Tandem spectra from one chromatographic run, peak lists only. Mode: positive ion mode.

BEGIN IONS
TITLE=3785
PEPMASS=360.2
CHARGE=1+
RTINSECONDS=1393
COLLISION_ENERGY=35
132.2 181
159.1 522
185.1 212
187.2 216
188.2 599
205.1 359
231.1 458
255.2 272
273.2 999
301.1 155
END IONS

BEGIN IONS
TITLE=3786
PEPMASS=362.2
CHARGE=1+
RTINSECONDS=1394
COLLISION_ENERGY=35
160.2 390
188.1 699
189.2 663
206.1 279
231.3 211
232.1 434
256.2 248
273.2 382
274.3 999
275.3 270
END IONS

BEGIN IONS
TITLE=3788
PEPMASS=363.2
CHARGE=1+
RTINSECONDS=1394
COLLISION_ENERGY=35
133.1 182
161.2 544
187.2 204
188.2 156
189.1 999
207.2 324
233.2 431
257.2 348
274.3 212
275.2 895
END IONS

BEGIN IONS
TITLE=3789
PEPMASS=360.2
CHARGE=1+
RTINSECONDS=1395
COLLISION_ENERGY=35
132.1 169
159.2 468
185.2 213
187.1 246
188.1 758
205.1 397
231.2 590
255.2 245
273.2 999
301.2 206
END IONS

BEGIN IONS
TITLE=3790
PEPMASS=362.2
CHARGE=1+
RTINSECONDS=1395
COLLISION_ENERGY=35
160.2 444
188.2 794
189.2 779
206.2 353
232.2 491
256.1 372
257.3 240
273.2 286
274.2 999
275.3 473
END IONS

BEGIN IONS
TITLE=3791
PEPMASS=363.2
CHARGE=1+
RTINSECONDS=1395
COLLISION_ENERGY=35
161.1 429
162.2 318
189.1 836
190.1 589
207.1 333
233.1 344
234.2 344
258.2 390
275.2 638
276.2 999
END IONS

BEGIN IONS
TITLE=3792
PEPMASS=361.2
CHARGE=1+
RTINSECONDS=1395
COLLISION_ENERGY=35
159.1 560
185.2 233
187.1 285
188.2 857
205.1 441
231.2 579
255.2 285
256.2 188
273.2 999
274.2 380
END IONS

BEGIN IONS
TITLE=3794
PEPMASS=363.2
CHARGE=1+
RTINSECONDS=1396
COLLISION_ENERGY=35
133.1 176
161.1 454
187.2 217
188.2 168
189.2 999
207.1 364
233.1 380
257.2 372
274.3 190
275.2 958
END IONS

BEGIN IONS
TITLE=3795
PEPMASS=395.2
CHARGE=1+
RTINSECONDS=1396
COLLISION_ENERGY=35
127.1 28
129.2 40
147.1 27
230.9 216
248.9 313
333.1 20
359.1 21
376.7 999
END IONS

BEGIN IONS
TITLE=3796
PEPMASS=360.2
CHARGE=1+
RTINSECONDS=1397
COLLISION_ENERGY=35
132.2 202
159.1 556
185.1 229
187.1 225
188.1 737
205.1 338
231.2 493
255.2 289
273.2 999
301.2 162
END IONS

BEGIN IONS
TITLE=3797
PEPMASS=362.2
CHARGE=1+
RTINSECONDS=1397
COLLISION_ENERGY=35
160.1 458
188.2 841
189.2 646
206.2 327
231.2 264
232.1 444
256.1 342
273.2 400
274.2 999
275.2 312
END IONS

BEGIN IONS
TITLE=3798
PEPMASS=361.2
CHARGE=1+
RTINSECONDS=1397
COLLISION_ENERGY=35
132.0 234
159.1 499
185.1 218
187.1 221
188.1 875
205.1 427
231.2 517
255.2 305
273.2 999
274.3 328
END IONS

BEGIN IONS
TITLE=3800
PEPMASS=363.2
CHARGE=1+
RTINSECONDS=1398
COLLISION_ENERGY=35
133.2 183
161.2 510
187.2 253
189.1 999
207.1 322
233.1 486
257.2 367
274.3 180
275.2 909
276.3 152
END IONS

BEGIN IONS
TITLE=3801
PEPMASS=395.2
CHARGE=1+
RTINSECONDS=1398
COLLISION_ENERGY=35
127.1 23
129.1 47
147.2 22
231.0 234
249.0 301
358.9 31
376.1 152
376.9 999
END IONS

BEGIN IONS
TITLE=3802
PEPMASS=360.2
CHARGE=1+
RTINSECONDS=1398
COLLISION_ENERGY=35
132.1 155
159.2 481
185.2 161
187.1 271
188.1 727
205.2 412
231.2 457
255.2 255
273.3 999
301.3 166
END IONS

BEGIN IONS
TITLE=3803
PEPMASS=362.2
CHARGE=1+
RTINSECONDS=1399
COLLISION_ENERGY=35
160.1 453
188.1 789
189.1 609
206.1 262
231.1 220
232.1 394
256.2 286
273.3 349
274.2 999
275.2 322
END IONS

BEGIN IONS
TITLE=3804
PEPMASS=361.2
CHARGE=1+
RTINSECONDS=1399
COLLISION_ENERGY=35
132.2 183
159.2 567
185.1 201
187.1 285
188.1 815
205.1 372
231.1 481
255.2 263
273.2 999
274.3 314
END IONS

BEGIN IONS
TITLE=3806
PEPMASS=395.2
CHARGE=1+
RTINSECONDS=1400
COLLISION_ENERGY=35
129.1 32
147.1 20
230.9 199
248.3 25
249.1 220
358.8 33
376.0 179
376.7 999
END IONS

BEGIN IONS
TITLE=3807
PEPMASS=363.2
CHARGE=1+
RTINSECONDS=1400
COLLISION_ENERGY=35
131.1 94
133.1 218
161.1 464
187.1 187
189.1 983
207.1 395
233.2 459
257.2 363
275.2 999
303.2 152
END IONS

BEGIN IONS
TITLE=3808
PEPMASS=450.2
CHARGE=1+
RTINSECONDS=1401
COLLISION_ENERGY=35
167.2 30
378.5 24
379.2 53
396.4 32
397.1 101
406.3 81
414.0 48
415.0 999
431.7 56
432.8 655
END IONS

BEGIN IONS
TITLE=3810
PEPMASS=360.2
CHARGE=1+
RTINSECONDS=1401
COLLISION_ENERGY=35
132.2 159
159.2 390
185.1 195
187.2 255
188.1 672
205.1 277
231.1 361
255.3 277
273.2 999
301.2 138
END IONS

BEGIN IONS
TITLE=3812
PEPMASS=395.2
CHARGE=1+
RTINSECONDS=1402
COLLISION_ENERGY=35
127.1 24
129.2 40
147.1 24
231.0 249
248.9 316
333.1 23
358.9 49
376.1 321
376.9 999
END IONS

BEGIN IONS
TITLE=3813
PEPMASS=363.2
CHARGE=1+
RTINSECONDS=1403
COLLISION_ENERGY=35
131.2 112
133.1 176
161.1 461
187.1 148
189.1 907
207.2 260
233.1 346
257.1 543
275.2 999
303.2 169
END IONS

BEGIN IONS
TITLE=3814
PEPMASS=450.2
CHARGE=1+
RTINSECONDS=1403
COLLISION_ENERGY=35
167.3 23
378.4 21
379.0 49
396.6 69
397.3 85
406.2 38
413.4 24
414.9 999
431.8 126
432.7 629
END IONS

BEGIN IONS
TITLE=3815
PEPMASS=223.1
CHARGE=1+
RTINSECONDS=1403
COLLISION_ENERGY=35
207.0 999
209.1 109
END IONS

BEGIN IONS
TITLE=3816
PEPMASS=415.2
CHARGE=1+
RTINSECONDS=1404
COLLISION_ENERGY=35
121.2 301
149.1 500
167.1 279
213.1 285
257.1 310
361.2 159
371.2 359
379.1 239
397.1 999
405.9 148
END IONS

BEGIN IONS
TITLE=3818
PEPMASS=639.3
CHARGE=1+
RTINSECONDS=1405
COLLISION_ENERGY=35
471.2 31
483.2 43
500.4 22
501.3 46
593.4 58
611.3 20
619.4 160
620.5 419
621.3 999
622.3 319
END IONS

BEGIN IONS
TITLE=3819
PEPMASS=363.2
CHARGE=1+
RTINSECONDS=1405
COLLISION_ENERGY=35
133.2 153
161.2 405
187.1 105
189.1 731
207.2 204
233.1 168
257.2 778
275.2 999
303.2 122
317.2 115
END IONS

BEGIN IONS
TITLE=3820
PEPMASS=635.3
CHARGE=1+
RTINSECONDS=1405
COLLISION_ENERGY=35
480.2 46
498.3 40
589.3 49
607.2 31
617.3 999
END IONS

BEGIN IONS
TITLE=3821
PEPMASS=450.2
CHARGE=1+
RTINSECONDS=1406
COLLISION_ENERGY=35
320.2 44
378.9 89
396.9 205
405.7 62
413.4 35
414.3 281
415.1 999
431.9 173
432.7 745
441.4 38
END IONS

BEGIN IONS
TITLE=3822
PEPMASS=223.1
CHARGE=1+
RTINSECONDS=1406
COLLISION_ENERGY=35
207.1 999
209.1 110
END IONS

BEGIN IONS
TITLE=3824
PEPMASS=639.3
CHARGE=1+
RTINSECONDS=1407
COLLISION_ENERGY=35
471.2 36
483.2 50
500.6 28
501.3 46
593.3 42
594.3 21
619.2 137
620.4 398
621.3 999
622.3 337
END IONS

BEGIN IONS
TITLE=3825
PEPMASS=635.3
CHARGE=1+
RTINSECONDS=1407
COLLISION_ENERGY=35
468.2 27
480.4 51
498.2 50
589.3 43
617.3 999
END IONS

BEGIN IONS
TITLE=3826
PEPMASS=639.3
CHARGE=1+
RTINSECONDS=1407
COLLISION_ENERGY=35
484.2 36
502.2 32
594.2 49
622.2 999
END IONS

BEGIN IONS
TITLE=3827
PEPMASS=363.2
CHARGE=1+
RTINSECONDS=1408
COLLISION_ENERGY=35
131.2 138
133.1 139
161.2 362
189.1 746
207.2 191
227.2 133
257.2 871
275.2 999
303.3 136
317.2 131
END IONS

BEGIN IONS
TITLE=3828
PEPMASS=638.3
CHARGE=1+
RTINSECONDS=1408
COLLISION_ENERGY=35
470.2 30
482.2 46
500.2 53
592.3 53
619.4 492
620.3 999
END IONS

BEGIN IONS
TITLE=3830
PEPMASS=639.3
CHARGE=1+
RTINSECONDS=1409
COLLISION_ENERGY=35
471.3 31
483.3 55
501.3 51
593.3 45
619.3 179
620.4 469
621.3 999
622.3 360
END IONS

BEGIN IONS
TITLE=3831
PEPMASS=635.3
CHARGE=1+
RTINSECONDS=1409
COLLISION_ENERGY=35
468.3 27
480.3 47
498.2 52
589.3 43
617.3 999
END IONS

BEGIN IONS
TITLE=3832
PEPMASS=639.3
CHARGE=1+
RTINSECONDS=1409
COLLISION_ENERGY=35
472.2 21
484.2 37
502.2 38
594.2 44
622.2 999
END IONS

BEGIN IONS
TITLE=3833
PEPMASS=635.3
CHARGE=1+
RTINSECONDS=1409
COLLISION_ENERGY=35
469.3 20
480.2 21
481.3 41
498.2 24
499.2 41
590.4 50
617.5 258
618.3 999
END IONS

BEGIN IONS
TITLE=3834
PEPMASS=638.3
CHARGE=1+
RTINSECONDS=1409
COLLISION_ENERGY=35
470.3 28
482.3 55
500.2 57
592.3 51
619.4 614
620.3 999
END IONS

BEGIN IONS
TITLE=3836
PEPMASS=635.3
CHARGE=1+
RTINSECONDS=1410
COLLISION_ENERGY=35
468.2 25
480.2 47
498.2 56
589.3 45
617.3 999
618.3 333
END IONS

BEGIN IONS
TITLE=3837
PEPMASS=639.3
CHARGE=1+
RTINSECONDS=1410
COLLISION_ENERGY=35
471.3 25
483.2 50
501.4 34
593.4 46
621.2 999
END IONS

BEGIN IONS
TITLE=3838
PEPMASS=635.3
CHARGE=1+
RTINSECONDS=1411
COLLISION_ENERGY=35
469.2 20
481.2 38
499.3 34
590.4 47
618.1 999
END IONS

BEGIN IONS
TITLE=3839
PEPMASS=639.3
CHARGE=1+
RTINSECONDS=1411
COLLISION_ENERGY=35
472.2 20
484.2 44
502.3 39
594.3 49
622.2 999
END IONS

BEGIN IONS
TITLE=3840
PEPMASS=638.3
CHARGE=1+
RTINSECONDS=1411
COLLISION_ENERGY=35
470.2 22
482.3 52
500.3 65
592.3 64
619.4 618
620.2 999
END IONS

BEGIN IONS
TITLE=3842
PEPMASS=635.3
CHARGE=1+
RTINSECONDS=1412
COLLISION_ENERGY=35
468.2 27
480.2 51
498.2 53
589.3 40
617.3 999
618.3 338
END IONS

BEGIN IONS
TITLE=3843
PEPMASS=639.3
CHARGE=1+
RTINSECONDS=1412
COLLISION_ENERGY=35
471.2 23
483.2 52
501.3 52
593.4 58
620.4 227
621.3 999
END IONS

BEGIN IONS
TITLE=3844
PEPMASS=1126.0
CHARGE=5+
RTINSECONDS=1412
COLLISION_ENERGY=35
1091.8 358
1336.8 176
1340.3 281
1344.3 273
1366.0 999
1369.7 195
1374.2 192
1377.9 341
1381.5 215
1382.3 330
END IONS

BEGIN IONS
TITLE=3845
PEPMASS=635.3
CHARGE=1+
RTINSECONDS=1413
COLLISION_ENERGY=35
469.2 26
480.3 38
481.3 49
498.2 41
499.2 57
589.5 30
590.5 56
608.3 25
617.5 672
618.3 999
END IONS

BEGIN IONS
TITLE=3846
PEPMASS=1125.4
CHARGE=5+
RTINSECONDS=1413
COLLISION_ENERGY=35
1090.8 224
1290.8 198
1340.3 230
1343.6 244
1348.7 186
1361.3 182
1365.3 999
1369.2 339
1378.1 189
1380.9 248
END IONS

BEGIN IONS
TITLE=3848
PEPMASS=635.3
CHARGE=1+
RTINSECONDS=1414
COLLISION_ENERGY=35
468.2 24
480.2 51
498.2 52
589.2 58
590.3 26
607.1 30
617.2 999
618.3 316
END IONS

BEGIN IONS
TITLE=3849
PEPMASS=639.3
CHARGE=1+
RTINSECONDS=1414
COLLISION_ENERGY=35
471.2 23
475.3 34
483.4 42
501.2 53
593.3 108
611.2 55
620.5 365
621.3 999
END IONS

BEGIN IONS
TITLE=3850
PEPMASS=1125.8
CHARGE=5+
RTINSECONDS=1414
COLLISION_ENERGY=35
1091.3 270
1092.2 228
1340.7 353
1344.0 225
1365.5 999
1366.4 325
1369.7 280
1377.2 215
1377.9 267
1381.5 263
END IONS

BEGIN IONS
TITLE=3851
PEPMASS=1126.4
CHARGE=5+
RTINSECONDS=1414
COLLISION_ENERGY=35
1092.1 179
1340.7 222
1344.9 250
1361.4 247
1365.4 178
1366.3 999
1369.9 200
1370.8 177
1378.4 399
1382.6 426
END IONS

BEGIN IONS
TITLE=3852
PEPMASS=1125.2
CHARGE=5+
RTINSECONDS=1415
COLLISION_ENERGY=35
1091.2 481
1290.9 343
1344.3 410
1361.0 317
1364.3 440
1365.3 999
1369.3 410
1377.0 340
1378.0 324
1381.2 369
END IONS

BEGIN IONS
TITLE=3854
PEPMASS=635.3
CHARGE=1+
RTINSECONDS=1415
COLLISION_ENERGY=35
472.2 33
480.2 36
498.2 45
589.3 87
590.3 30
607.2 66
608.2 22
617.2 999
618.2 303
END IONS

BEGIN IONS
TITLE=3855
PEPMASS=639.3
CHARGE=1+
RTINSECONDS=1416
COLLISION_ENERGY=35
457.3 25
475.2 53
483.3 46
501.2 41
592.7 47
593.3 109
610.4 29
611.2 97
620.4 202
621.2 999
END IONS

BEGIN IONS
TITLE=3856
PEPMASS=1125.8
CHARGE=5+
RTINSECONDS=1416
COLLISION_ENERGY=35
1091.4 475
1340.3 331
1345.1 437
1361.3 441
1365.5 989
1366.2 999
1369.0 325
1369.9 482
1378.4 587
1382.0 454
END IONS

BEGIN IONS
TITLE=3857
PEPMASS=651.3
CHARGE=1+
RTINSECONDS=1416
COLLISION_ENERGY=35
414.2 36
514.2 29
605.4 77
633.2 999
END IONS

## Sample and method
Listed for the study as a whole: Physcomitrium patens, blank sample
MS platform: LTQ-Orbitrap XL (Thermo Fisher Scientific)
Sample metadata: strain: Gransden; tissue: gametophore; organism: Physcomitrium patens
Project: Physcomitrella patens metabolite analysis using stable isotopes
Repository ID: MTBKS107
